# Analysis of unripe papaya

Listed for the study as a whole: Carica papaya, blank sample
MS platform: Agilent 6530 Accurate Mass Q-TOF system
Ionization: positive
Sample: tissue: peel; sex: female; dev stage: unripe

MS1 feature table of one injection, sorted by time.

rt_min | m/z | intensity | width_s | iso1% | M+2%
42.58 | 354.932 | 1.3e3 | 7 | - | -
42.62 | 408.308 | 1.4e3 | 7 | - | -
42.63 | 238.181 | 1.5e3 | 13 | - | -
42.64 | 185.098 | 1.3e3 | 2 | - | -
42.64 | 145.955 | 1.3e3 | 2 | - | -
42.65 | 99.926 | 1.4e3 | 3 | - | -
42.67 | 85.942 | 1.7e3 | 4 | - | -
42.67 | 140.968 | 2.6e3 | 1 | - | -
42.67 | 140.960 | 2.6e3 | 2 | - | -
42.69 | 97.964 | 1.6e3 | 7 | - | -
42.69 | 163.129 | 1.3e3 | 3 | - | -
42.73 | 158.968 | 2.0e3 | 20 | - | -
42.73 | 185.094 | 1.6e3 | 3 | - | -
42.74 | 99.929 | 1.8e3 | 4 | - | -
42.77 | 113.950 | 2.4e3 | 5 | - | -
42.77 | 111.944 | 1.8e3 | 6 | - | -
42.77 | 146.979 | 1.6e3 | 12 | - | -
42.78 | 84.942 | 1.2e3 | 1 | - | -
42.80 | 158.080 | 1.3e3 | 19 | - | -
42.81 | 97.959 | 2.8e3 | 4 | - | -
42.81 | 125.966 | 2.3e3 | 3 | - | -
42.82 | 142.991 | 1.8e3 | 6 | - | -
42.82 | 115.957 | 1.5e3 | 2 | - | -
42.82 | 127.965 | 1.2e3 | 3 | - | -
42.83 | 185.984 | 1.2e3 | 4 | - | -
42.83 | 111.946 | 1.7e3 | 4 | - | -
42.84 | 239.131 | 1.5e3 | 8 | - | -
42.84 | 121.965 | 1.3e3 | 2 | - | -
42.85 | 110.008 | 1.5e3 | 15 | - | -
42.85 | 748.039 | 1.4e3 | 6 | - | -
42.85 | 261.110 | 1.3e3 | 8 | - | -
42.86 | 239.129 | 1.4e3 | 23 | - | -
42.86 | 185.092 | 1.7e3 | 4 | - | -
42.86 | 133.930 | 1.6e3 | 17 | - | -
42.89 | 114.962 | 1.7e3 | 4 | - | -
42.89 | 291.888 | 1.3e3 | 14 | - | -
42.90 | 115.959 | 1.5e3 | 3 | - | -
42.91 | 201.997 | 1.9e3 | 5 | - | -
42.92 | 144.980 | 2.9e3 | 25 | - | -
42.92 | 125.974 | 2.3e3 | 1 | - | -
42.92 | 408.309 | 1.5e3 | 13 | - | -
42.92 | 102.956 | 1.4e3 | 17 | - | -
42.93 | 84.948 | 1.4e3 | 2 | - | -
42.93 | 127.022 | 1.3e3 | 3 | - | -
42.94 | 185.088 | 1.4e3 | 3 | - | -
42.95 | 274.272 | 1.4e3 | 5 | - | -
42.96 | 102.954 | 1.4e3 | 3 | - | -
42.96 | 201.997 | 1.6e3 | 3 | - | -
42.96 | 111.981 | 1.3e3 | 5 | - | -
42.97 | 83.938 | 1.7e3 | 19 | - | -
42.98 | 125.971 | 2.7e3 | 7 | - | -
42.98 | 90.508 | 1.5e3 | 26 | - | -
42.98 | 185.092 | 1.5e3 | 2 | - | -
43.01 | 80.941 | 2.9e3 | 33 | - | -
43.01 | 115.953 | 1.5e3 | 2 | - | -
43.02 | 178.990 | 1.3e3 | 23 | - | -
43.02 | 96.971 | 1.9e3 | 24 | - | -
43.03 | 111.944 | 2.7e3 | 18 | - | -
43.03 | 142.991 | 2.4e3 | 1 | - | -
43.04 | 201.998 | 2.0e3 | 4 | - | -
43.05 | 157.977 | 2.1e3 | 32 | - | -
43.06 | 185.091 | 1.6e3 | 4 | - | -
43.06 | 291.890 | 1.3e3 | 4 | - | -
43.06 | 146.979 | 1.3e3 | 8 | - | -
43.08 | 125.971 | 2.6e3 | 4 | - | -
43.08 | 115.957 | 1.9e3 | 4 | - | -
43.08 | 694.141 | 1.5e3 | 20 | 41 | -
43.09 | 121.967 | 2.4e3 | 32 | - | -
43.09 | 111.980 | 1.2e3 | 2 | - | -
43.10 | 142.992 | 2.1e3 | 2 | - | -
43.11 | 924.014 | 2.4e3 | 20 | - | -
43.12 | 114.970 | 1.5e3 | 2 | - | -
43.12 | 408.310 | 1.5e3 | 4 | - | -
43.12 | 115.960 | 1.5e3 | 2 | - | -
43.13 | 289.889 | 1.2e3 | 4 | - | -
43.13 | 115.952 | 1.2e3 | 3 | - | -
43.14 | 181.985 | 1.4e3 | 22 | - | -
43.15 | 99.930 | 2.9e3 | 2 | - | -
43.16 | 96.968 | 1.4e3 | 2 | - | -
43.17 | 125.974 | 2.2e3 | 4 | - | -
43.17 | 924.016 | 2.4e3 | 15 | - | -
43.17 | 84.957 | 1.5e3 | 2 | - | -
43.18 | 125.971 | 2.1e3 | 2 | - | -
43.18 | 98.013 | 1.4e3 | 6 | - | -
43.18 | 261.109 | 1.2e3 | 8 | - | -
43.20 | 142.992 | 1.9e3 | 4 | - | -
43.20 | 694.141 | 1.3e3 | 6 | - | -
43.21 | 59.058 | 1.5e3 | 13 | - | -
43.21 | 99.929 | 2.5e3 | 2 | - | -
43.23 | 142.986 | 1.6e3 | 2 | - | -
43.24 | 138.976 | 2.7e3 | 2 | - | -
43.24 | 112.965 | 1.2e3 | 3 | - | -
43.25 | 114.973 | 1.3e3 | 4 | - | -
43.25 | 84.955 | 1.2e3 | 5 | - | -
43.26 | 694.139 | 1.3e3 | 12 | - | -
43.27 | 239.128 | 1.2e3 | 3 | - | -
43.27 | 125.977 | 1.7e3 | 5 | - | -
43.27 | 287.887 | 1.5e3 | 4 | - | -
43.28 | 146.980 | 1.6e3 | 60 | - | -
43.29 | 286.891 | 1.2e3 | 13 | - | -
43.30 | 99.931 | 2.0e3 | 1 | - | -
43.30 | 125.971 | 1.9e3 | 3 | - | -
43.33 | 142.996 | 1.6e3 | 2 | - | -
43.35 | 125.975 | 1.9e3 | 4 | - | -
43.35 | 246.860 | 1.7e3 | 10 | - | -
43.35 | 98.009 | 1.2e3 | 3 | - | -
43.35 | 142.962 | 1.8e3 | 3 | - | -
43.37 | 133.930 | 1.2e3 | 7 | - | -
43.37 | 114.980 | 1.4e3 | 7 | - | -
43.38 | 157.975 | 1.7e3 | 2 | - | -
43.40 | 121.967 | 1.5e3 | 6 | - | -
43.41 | 98.012 | 1.9e3 | 13 | - | -
43.42 | 239.128 | 1.2e3 | 3 | - | -
43.42 | 142.962 | 2.3e3 | 9 | - | -
43.43 | 287.889 | 2.0e3 | 12 | - | -
43.47 | 748.036 | 1.2e3 | 19 | - | -
43.47 | 159.972 | 1.2e3 | 7 | - | -
43.48 | 99.928 | 2.4e3 | 4 | - | -
43.49 | 246.861 | 2.1e3 | 7 | - | -
43.50 | 123.966 | 1.4e3 | 51 | - | -
43.52 | 114.981 | 2.0e3 | 8 | - | -
43.53 | 145.958 | 1.2e3 | 6 | - | -
43.55 | 99.930 | 2.0e3 | 4 | - | -
43.55 | 139.975 | 1.8e3 | 3 | - | -
43.56 | 79.943 | 1.2e3 | 10 | - | -
43.57 | 142.964 | 2.1e3 | 3 | - | -
43.59 | 694.140 | 1.3e3 | 20 | - | -
43.59 | 112.964 | 1.3e3 | 2 | - | -
43.60 | 114.982 | 1.4e3 | 3 | - | -
43.62 | 128.953 | 1.6e3 | 6 | - | -
43.62 | 120.968 | 1.4e3 | 17 | - | -
43.62 | 142.052 | 1.2e3 | 9 | - | -
43.62 | 139.972 | 1.8e3 | 1 | - | -
43.63 | 115.932 | 1.3e3 | 4 | - | -
43.64 | 100.956 | 1.8e3 | 8 | - | -
43.64 | 112.958 | 1.3e3 | 2 | - | -
43.65 | 172.962 | 1.4e3 | 5 | - | -
43.69 | 154.971 | 1.9e3 | 3 | - | -
43.69 | 125.970 | 1.4e3 | 9 | - | -
43.69 | 142.962 | 1.9e3 | 4 | - | -
43.70 | 126.962 | 2.6e3 | 2 | - | -
43.70 | 186.978 | 1.2e3 | 3 | - | -
43.71 | 924.014 | 2.5e3 | 20 | - | -
43.74 | 139.968 | 2.3e3 | 2 | - | -
43.75 | 408.309 | 1.3e3 | 6 | - | -
43.77 | 287.889 | 2.1e3 | 14 | - | -
43.77 | 69.994 | 1.4e3 | 5 | - | -
43.77 | 96.963 | 1.2e3 | 13 | - | -
43.78 | 142.960 | 1.9e3 | 2 | - | -
43.78 | 98.012 | 2.1e3 | 20 | - | -
43.79 | 121.139 | 2.8e3 | 20 | - | -
43.79 | 246.861 | 2.6e3 | 10 | - | -
43.79 | 97.933 | 1.8e3 | 3 | - | -
43.82 | 142.053 | 1.3e3 | 6 | - | -
43.83 | 274.273 | 1.2e3 | 7 | - | -
43.84 | 200.000 | 2.7e3 | 44 | - | -
43.84 | 287.886 | 2.2e3 | 2 | - | -
43.84 | 112.959 | 1.4e3 | 5 | - | -
43.86 | 114.982 | 1.5e3 | 16 | - | -
43.87 | 246.862 | 2.1e3 | 8 | - | -
43.89 | 138.970 | 1.3e3 | 1 | - | -
43.91 | 139.969 | 1.9e3 | 7 | - | -
43.92 | 163.132 | 1.2e3 | 11 | - | -
43.93 | 287.889 | 2.1e3 | 7 | - | -
43.93 | 172.962 | 1.4e3 | 14 | - | -
43.94 | 143.960 | 2.1e3 | 33 | - | -
43.94 | 112.957 | 1.2e3 | 1 | - | -
43.97 | 142.962 | 2.2e3 | 6 | - | -
43.97 | 100.932 | 1.6e3 | 5 | - | -
43.98 | 126.964 | 2.2e3 | 16 | - | -
43.98 | 97.936 | 1.3e3 | 2 | - | -
43.99 | 138.973 | 1.5e3 | 8 | - | -
43.99 | 112.959 | 1.5e3 | 11 | - | -
44.00 | 287.886 | 1.4e3 | 2 | - | -
44.01 | 172.960 | 1.3e3 | 1 | - | -
44.01 | 139.973 | 1.5e3 | 2 | - | -
44.03 | 172.958 | 1.3e3 | 2 | - | -
44.04 | 139.969 | 1.9e3 | 7 | - | -
44.04 | 69.995 | 1.2e3 | 4 | - | -
44.04 | 158.000 | 1.5e3 | 8 | - | -
44.05 | 98.012 | 1.8e3 | 11 | - | -
44.07 | 100.931 | 1.4e3 | 3 | - | -
44.08 | 100.954 | 1.3e3 | 3 | - | -
44.10 | 175.974 | 1.2e3 | 4 | - | -
44.11 | 96.963 | 1.3e3 | 17 | - | -
44.14 | 246.862 | 2.2e3 | 18 | - | -
44.14 | 96.965 | 1.5e3 | 2 | - | -
44.15 | 114.982 | 1.6e3 | 24 | - | -
44.16 | 97.933 | 1.4e3 | 5 | - | -
44.16 | 172.961 | 1.4e3 | 9 | - | -
44.17 | 142.964 | 1.9e3 | 8 | - | -
44.17 | 139.965 | 1.7e3 | 3 | - | -
44.17 | 100.955 | 1.5e3 | 4 | - | -
44.17 | 100.931 | 1.5e3 | 5 | - | -
44.18 | 408.307 | 1.2e3 | 3 | - | -
44.20 | 178.990 | 1.7e3 | 31 | - | -
44.21 | 96.961 | 1.3e3 | 8 | - | -
44.22 | 98.962 | 2.3e3 | 2 | - | -
44.24 | 178.992 | 1.6e3 | 2 | - | -
44.24 | 85.942 | 1.4e3 | 31 | - | -
